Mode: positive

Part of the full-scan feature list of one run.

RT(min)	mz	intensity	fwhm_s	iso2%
17.38	338.334	3.5e1	4	-
17.38	738.667	3.2e1	7	-
17.38	528.547	3.1e1	6	-
17.38	355.274	2.9e1	4	-
17.38	705.686	2.8e1	5	-
17.38	938.751	2.7e1	6	-
17.38	685.185	2.6e1	5	-
17.38	326.869	2.3e1	6	-
17.39	661.636	5.6e1	6	-
17.39	583.590	5.5e1	7	-
17.39	687.641	5.1e1	4	-
17.39	730.691	4.5e1	12	-
17.39	573.495	4.1e1	9	-
17.39	698.205	3.7e1	7	-
17.39	422.323	3.5e1	6	-
17.39	570.469	3.4e1	3	-
17.39	603.540	7.0e1	9	-
17.39	677.649	6.7e1	9	-
17.39	670.616	5.5e1	5	-
17.39	527.518	3.3e1	9	-
17.39	653.539	3.0e1	3	-
17.39	441.303	2.3e1	4	-
17.39	865.628	2.0e1	3	-
17.39	583.867	1.8e1	6	-
17.40	714.668	5.2e1	5	-
17.40	710.632	4.6e1	5	-
17.40	669.573	4.2e1	5	-
17.40	506.462	3.9e1	6	-
17.40	186.141	1.7e1	7	-
17.40	170.090	1.3e1	5	-
17.41	577.526	6.3e1	4	-
17.41	704.688	6.0e1	7	-
17.41	700.644	5.6e1	8	-
17.41	639.642	5.5e1	3	-
17.41	494.457	4.3e1	8	-
17.41	712.651	4.3e1	11	-
17.41	695.488	3.7e1	3	-
17.41	673.859	3.0e1	4	-
17.42	643.574	5.9e1	5	-
17.42	665.670	4.9e1	5	-
17.42	507.444	3.3e1	4	-
17.42	492.444	3.1e1	13	-
17.42	938.751	2.7e1	6	-
17.43	628.566	7.0e1	11	-
17.43	661.623	6.9e1	9	-
17.43	642.585	6.5e1	6	-
17.43	551.513	6.5e1	9	-
17.43	496.468	5.8e1	14	-
17.43	656.586	5.7e1	5	-
17.43	689.657	4.7e1	6	-
17.43	694.701	4.6e1	5	-
17.43	683.619	3.9e1	4	-
17.43	689.144	2.0e1	4	-
17.44	621.601	7.4e1	5	-
17.44	742.488	5.5e1	10	-
17.44	613.534	4.6e1	3	-
17.44	500.510	2.7e1	6	-
17.44	729.684	2.1e1	6	-
17.44	517.442	2.1e1	4	-
17.45	601.525	6.1e1	7	-
17.45	615.538	5.7e1	11	-
17.45	653.662	4.4e1	4	-
17.45	682.618	4.1e1	3	-
17.45	870.745	2.4e1	4	-
17.45	631.578	7.5e1	17	-
17.45	736.720	2.9e1	5	-
17.45	313.227	1.9e1	4	-
17.45	431.910	1.8e1	7	-
17.46	645.587	7.1e1	8	-
17.46	546.492	5.7e1	9	-
17.46	657.598	5.1e1	5	-
17.46	572.498	5.1e1	5	-
17.46	667.675	4.4e1	4	-
17.46	469.923	4.0e1	2	-
17.46	525.509	3.6e1	6	-
17.46	685.174	2.0e1	4	-
17.47	498.895	7.7e1	6	-
17.47	595.581	7.6e1	14	-
17.47	577.536	7.0e1	8	-
17.47	718.704	6.2e1	8	-
17.47	565.541	6.2e1	4	-
17.47	629.561	5.7e1	9	-
17.47	555.550	5.5e1	5	-
17.47	525.498	4.2e1	6	-
17.47	703.640	4.1e1	9	-
17.48	591.551	7.5e1	8	-
17.48	617.564	7.3e1	19	-
17.48	672.626	7.0e1	11	-
17.48	553.533	6.5e1	14	-
17.48	559.479	4.1e1	8	-
17.48	401.929	3.4e1	9	-
17.48	511.493	3.2e1	9	-
17.48	355.273	2.1e1	3	-
17.48	357.250	1.7e1	4	-
17.48	541.417	1.4e1	7	-
17.49	668.593	5.5e1	8	-
17.49	496.477	4.1e1	9	-
17.49	742.690	4.1e1	5	-
17.49	545.464	3.4e1	12	-
17.49	809.825	2.9e1	14	-
17.49	464.399	2.7e1	3	-
17.49	486.489	2.5e1	6	-
17.49	243.944	2.2e1	4	-
17.49	407.330	1.5e1	4	-
17.50	651.634	7.1e1	5	-
17.50	692.678	7.1e1	7	-
17.50	642.574	6.5e1	4	-
17.50	569.576	4.4e1	6	-
17.50	710.658	4.4e1	7	-
17.50	506.463	3.5e1	4	-
17.50	764.515	3.3e1	6	-
17.50	421.326	7.5e1	4	-
17.50	565.535	6.5e1	6	-
17.50	600.538	6.2e1	12	-
17.50	515.882	1.7e1	4	-
17.50	792.743	1.6e1	4	-
17.51	637.630	6.9e1	12	-
17.51	534.486	6.4e1	17	-
17.51	532.470	5.3e1	10	-
17.51	721.577	5.3e1	6	-
17.51	537.514	5.2e1	4	-
17.51	542.550	4.3e1	6	-
17.51	561.510	3.5e1	5	-
17.51	715.684	3.0e1	7	-
17.51	758.717	2.8e1	6	-
17.51	741.687	2.6e1	7	-
17.51	764.726	2.2e1	3	-
17.51	102.089	1.6e1	6	-
17.52	663.636	6.6e1	13	-
17.52	584.593	5.8e1	5	-
17.52	694.486	4.4e1	4	-
17.52	599.502	3.7e1	7	-
17.52	708.723	3.3e1	5	-
17.52	500.503	2.8e1	8	-
17.52	243.936	2.1e1	5	-
17.53	688.649	7.2e1	7	-
17.53	557.454	5.7e1	5	-
17.53	572.508	5.4e1	8	-
17.53	684.620	5.2e1	4	-
17.53	469.917	4.5e1	5	-
17.53	573.496	4.2e1	7	-
17.53	802.775	3.7e1	3	-
17.53	701.659	3.6e1	9	-
17.53	673.878	3.1e1	4	-
17.53	505.425	2.9e1	5	-
17.53	514.511	2.7e1	4	-
17.53	443.337	2.6e1	3	-
17.53	143.067	2.0e1	5	-
17.53	800.748	1.5e1	5	-
17.54	508.475	5.6e1	6	-
17.54	597.595	5.3e1	9	-
17.54	687.627	5.1e1	6	-
17.54	498.495	4.9e1	6	-
17.54	718.691	4.8e1	5	-
17.54	533.479	4.1e1	5	-
17.54	655.574	3.8e1	7	-
17.54	447.898	2.6e1	3	-
17.54	470.450	2.6e1	3	-
17.54	495.468	2.1e1	3	-
17.55	526.517	7.4e1	6	-
17.55	520.479	6.5e1	7	-
17.55	663.452	4.0e1	6	-
17.55	544.475	3.9e1	8	-
17.55	541.545	3.8e1	6	-
17.55	726.666	3.2e1	4	-
17.55	401.937	2.8e1	6	-
17.55	774.779	2.5e1	6	-
17.55	454.430	1.7e1	4	-
17.55	569.831	1.4e1	4	-
17.55	147.933	1.2e1	5	-
17.56	520.466	5.7e1	7	-
17.56	679.679	4.7e1	4	-
17.56	641.567	4.4e1	4	-
17.56	528.526	3.5e1	6	-
17.56	513.397	2.5e1	5	-
17.56	530.836	2.0e1	5	-
17.56	772.661	1.5e1	5	-
17.56	490.428	1.5e1	5	-
17.56	716.682	5.2e1	8	-
17.56	546.481	4.9e1	7	-
17.56	413.266	4.9e1	7	-
17.56	746.723	3.6e1	4	-
17.56	143.064	1.6e1	4	-
17.57	642.577	6.3e1	8	-
17.57	561.500	4.4e1	4	-
17.57	717.667	3.7e1	5	-
17.57	530.448	2.8e1	5	-
17.57	504.436	2.6e1	3	-
17.58	421.320	6.3e1	12	-
17.58	157.082	5.3e1	6	-
17.58	549.498	4.3e1	4	-
17.58	639.515	3.6e1	4	-
17.58	1074.738	2.1e1	3	-
17.58	107.965	2.0e1	3	-
17.58	462.845	1.5e1	4	-
17.59	656.589	5.7e1	5	-
17.59	518.448	3.2e1	5	-
17.59	486.482	2.1e1	5	-
17.59	855.806	1.8e1	5	-
17.60	644.600	7.3e1	5	-
17.60	100.109	7.1e1	4	-
17.60	102.123	5.1e1	5	-
17.60	689.665	4.4e1	4	-
17.60	326.873	2.2e1	8	-
17.60	143.064	1.6e1	4	-
17.61	555.542	4.3e1	7	-
17.61	129.982	3.8e1	5	-
17.61	447.891	3.7e1	10	-
17.61	670.604	5.6e1	9	-
17.61	870.753	3.1e1	5	-
17.62	654.580	5.3e1	5	-
17.62	802.781	5.1e1	4	-
17.62	470.469	2.0e1	5	-
17.63	802.769	5.4e1	14	-
17.63	1006.735	4.2e1	4	-
17.63	605.876	3.6e1	4	-
17.63	547.493	3.2e1	4	-
17.63	756.697	2.9e1	10	-
17.63	515.875	2.3e1	5	-
17.64	1042.774	7.5e1	9	-
17.64	666.670	7.2e1	6	-
17.64	643.577	4.6e1	3	-
17.64	714.664	4.3e1	5	-
17.64	1074.720	3.6e1	4	-
17.64	722.705	3.4e1	7	-
17.64	713.651	3.1e1	3	-
17.64	1127.748	2.5e1	6	-
17.64	1149.759	2.0e1	5	-
17.64	1111.780	2.0e1	5	-
17.64	478.420	2.0e1	5	-
17.64	1346.669	1.9e1	4	-
17.65	567.549	6.1e1	7	-
17.65	1178.760	5.4e1	7	-
17.65	1246.760	4.5e1	5	-
17.65	1314.722	3.9e1	3	-
17.65	786.778	3.1e1	5	-
17.66	588.525	7.6e1	5	-
17.66	702.672	6.0e1	4	-
17.66	710.656	3.5e1	6	-
17.66	1013.814	3.1e1	9	-
17.66	537.899	3.0e1	8	-
17.66	719.826	2.8e1	4	-
17.66	1059.757	2.7e1	4	-
17.66	1382.728	2.6e1	5	-
17.67	658.611	7.0e1	5	-
17.67	659.606	6.1e1	7	-
17.67	675.649	5.6e1	6	-
17.67	673.875	5.0e1	6	-
17.67	535.485	4.3e1	5	-
17.67	938.752	4.2e1	3	-
17.67	666.799	3.9e1	7	-
17.67	682.596	3.5e1	4	-
17.67	1210.683	2.6e1	4	-
17.67	519.453	2.2e1	3	-
17.67	500.508	2.1e1	3	-
17.67	855.793	3.2e1	6	-
17.67	313.231	1.4e1	5	-
17.68	577.531	6.8e1	13	-
17.68	651.634	6.3e1	7	-
17.68	945.819	3.7e1	4	-
17.68	744.694	3.7e1	4	-
17.68	406.325	3.6e1	7	-
17.68	741.852	3.6e1	3	-
17.69	688.643	7.6e1	3	-
17.69	551.514	6.2e1	5	-
17.69	600.529	5.6e1	7	-
17.69	732.730	4.2e1	5	-
17.69	537.905	3.5e1	4	-
17.69	533.462	3.4e1	7	-
17.69	482.458	3.0e1	7	-
17.69	509.467	3.0e1	4	-
17.70	548.508	7.0e1	4	-
17.70	680.670	5.7e1	6	-
17.70	539.511	5.0e1	5	-
17.70	665.653	4.7e1	5	-
17.70	694.472	4.1e1	3	-
17.70	570.575	4.0e1	5	-
17.70	513.515	2.2e1	8	-
17.71	591.544	7.2e1	4	-
17.71	684.620	5.8e1	5	-
17.71	542.546	5.0e1	6	-
17.71	721.557	4.9e1	5	-
17.71	682.603	4.7e1	6	-
17.71	613.525	4.1e1	7	-
17.71	541.532	4.1e1	8	-
17.71	736.721	4.0e1	5	-
17.71	571.475	3.3e1	8	-
17.71	129.985	3.3e1	10	-
17.71	701.646	3.2e1	7	-
17.71	725.603	2.1e1	4	-
17.71	651.841	1.6e1	4	-
17.72	595.581	7.3e1	3	-
17.72	612.536	5.0e1	4	-
17.72	720.713	4.9e1	19	-
17.72	605.887	4.5e1	8	-
17.72	696.626	4.4e1	4	-
17.72	1006.721	3.2e1	3	-
17.72	686.435	2.5e1	2	-
17.72	491.427	1.9e1	5	-
17.72	672.614	7.3e1	9	-
17.72	526.522	6.6e1	8	-
17.72	628.564	6.5e1	12	-
17.72	669.591	5.6e1	7	-
17.72	512.503	5.2e1	6	-
17.72	627.538	4.6e1	7	-
17.72	555.551	4.6e1	5	-
17.72	809.838	3.3e1	4	-
17.72	938.756	3.0e1	5	-
17.72	719.714	3.0e1	5	-
17.72	484.486	2.5e1	6	-
17.73	581.565	7.2e1	11	-
17.73	702.661	6.3e1	7	-
17.73	520.473	5.1e1	9	-
17.73	547.485	5.1e1	5	-
17.73	698.632	4.8e1	5	-
17.73	496.474	3.9e1	7	-
17.73	393.287	2.1e1	5	-
17.74	617.559	6.5e1	5	-
17.74	537.503	5.1e1	11	-
17.74	243.935	2.5e1	8	-
17.75	666.657	7.4e1	4	-
17.75	510.492	5.8e1	9	-
17.75	716.684	5.8e1	10	-
17.75	539.518	5.6e1	5	-
17.75	559.493	4.1e1	8	-
17.76	591.556	7.5e1	4	-
17.76	686.637	7.1e1	11	-
17.76	688.661	7.0e1	7	-
17.76	603.551	6.4e1	9	-
17.76	671.606	5.5e1	11	-
17.76	706.711	5.4e1	5	-
17.76	508.476	4.9e1	11	-
17.76	498.483	3.9e1	8	-
17.76	504.446	3.3e1	8	-
17.76	519.447	2.9e1	6	-
17.76	505.436	2.8e1	3	-
17.77	700.646	7.1e1	13	-
17.77	649.611	6.8e1	7	-
17.77	603.536	6.7e1	3	-
17.77	597.590	6.5e1	5	-
17.77	546.490	6.4e1	11	-
17.77	601.523	5.9e1	4	-
17.77	586.509	5.3e1	8	-
17.77	668.598	4.7e1	4	-
17.77	506.459	4.1e1	8	-
17.77	719.835	3.1e1	3	-
17.77	756.709	2.7e1	4	-
17.77	488.381	1.9e1	3	-
17.77	819.764	1.4e1	3	-
17.78	631.576	7.2e1	10	-
17.78	565.537	6.9e1	2	-
17.78	643.579	6.3e1	5	-
17.78	615.543	6.1e1	11	-
17.78	642.571	6.0e1	4	-
17.78	549.498	5.9e1	4	-
17.78	670.610	5.8e1	5	-
17.78	657.595	5.8e1	10	-
17.78	561.496	5.4e1	10	-
17.78	570.569	4.8e1	3	-
17.78	587.508	4.7e1	3	-
17.78	413.257	3.7e1	6	-
17.78	511.479	3.4e1	3	-
17.78	585.490	3.4e1	4	-
17.78	740.674	3.2e1	6	-
17.78	529.430	2.7e1	3	-
17.78	338.335	2.2e1	6	-
17.78	645.593	6.4e1	17	-
17.78	514.529	2.1e1	6	-
17.79	535.492	4.3e1	7	-
17.79	507.464	2.8e1	2	-
17.80	527.836	7.3e1	6	-
17.81	107.961	4.3e1	3	-
17.82	312.884	7.2e1	2	-
17.82	183.964	4.9e1	4	-
17.83	201.972	7.1e1	3	-
17.83	224.991	3.1e1	5	-
17.83	169.975	7.6e1	7	-
17.83	126.964	6.0e1	3	-
17.83	158.000	3.9e1	4	-
17.83	477.713	2.4e1	5	-
17.84	165.981	7.2e1	5	-
17.84	420.782	5.6e1	4	-
17.84	403.805	2.4e1	4	-
17.85	163.990	1.9e1	5	-
17.86	114.968	4.4e1	3	-
17.86	125.964	3.6e1	4	-
17.86	246.865	3.2e1	3	-
17.87	214.885	2.2e1	4	-
17.88	254.905	6.2e1	5	-
17.88	313.806	3.8e1	4	-
17.88	145.926	3.6e1	3	-
17.88	133.925	2.5e1	4	-
17.88	393.768	1.6e1	6	-
17.89	174.952	6.0e1	3	-
17.89	133.929	5.0e1	5	-
17.89	248.852	2.7e1	3	-
17.89	362.785	2.2e1	5	-
17.89	203.967	3.5e1	4	-
17.89	245.849	2.4e1	5	-
17.89	166.949	1.7e1	3	-
